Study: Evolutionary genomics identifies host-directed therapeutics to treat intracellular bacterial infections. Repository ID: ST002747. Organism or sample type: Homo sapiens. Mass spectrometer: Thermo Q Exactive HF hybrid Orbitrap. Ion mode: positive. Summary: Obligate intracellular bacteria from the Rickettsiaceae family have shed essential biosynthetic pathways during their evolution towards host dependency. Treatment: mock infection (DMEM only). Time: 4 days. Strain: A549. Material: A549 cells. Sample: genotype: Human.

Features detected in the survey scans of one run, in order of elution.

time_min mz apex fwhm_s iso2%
1.24 151.0965 4.2e5 3 -
1.24 286.1647 3.6e5 2 -
1.24 460.2936 3.1e5 2 -
1.24 143.1067 3.0e5 3 -
1.24 146.1175 2.7e5 2 -
1.24 416.0085 2.4e5 2 -
1.24 88.0757 1.8e6 3 -
1.24 110.5218 1.1e6 4 -
1.24 348.2015 7.7e5 3 -
1.24 272.2218 7.6e5 2 -
1.24 252.1441 4.5e5 2 -
1.24 270.0784 4.0e5 2 -
1.24 156.1018 3.2e5 7 -
1.25 298.2223 7.8e5 3 -
1.25 387.2674 6.0e5 2 -
1.25 224.1491 5.4e5 2 -
1.25 207.1226 3.7e5 2 -
1.25 254.2114 2.6e5 2 -
1.25 268.0265 2.4e5 3 -
1.25 190.1437 2.3e5 2 -
1.26 74.0964 2.3e6 4 -
1.26 158.1175 8.7e5 6 -
1.26 281.1958 8.1e5 3 -
1.26 95.0855 6.9e5 11 -
1.26 298.1859 4.2e5 3 -
1.26 304.8915 4.0e5 17 -
1.26 447.2826 3.8e5 2 -
1.26 99.0441 3.5e5 3 -
1.26 317.1958 3.2e5 2 -
1.26 494.8117 3.0e5 5 -
1.26 504.3201 3.0e5 2 -
1.26 296.1701 2.4e5 2 -
1.26 268.1754 1.2e6 2 -
1.26 142.0863 5.8e5 2 -
1.26 187.0965 5.3e5 2 -
1.26 334.2222 4.5e5 2 -
1.26 275.9817 4.5e5 1 -
1.26 324.0527 3.1e5 1 -
1.26 151.0754 2.9e5 3 -
1.26 463.1713 2.8e5 3 -
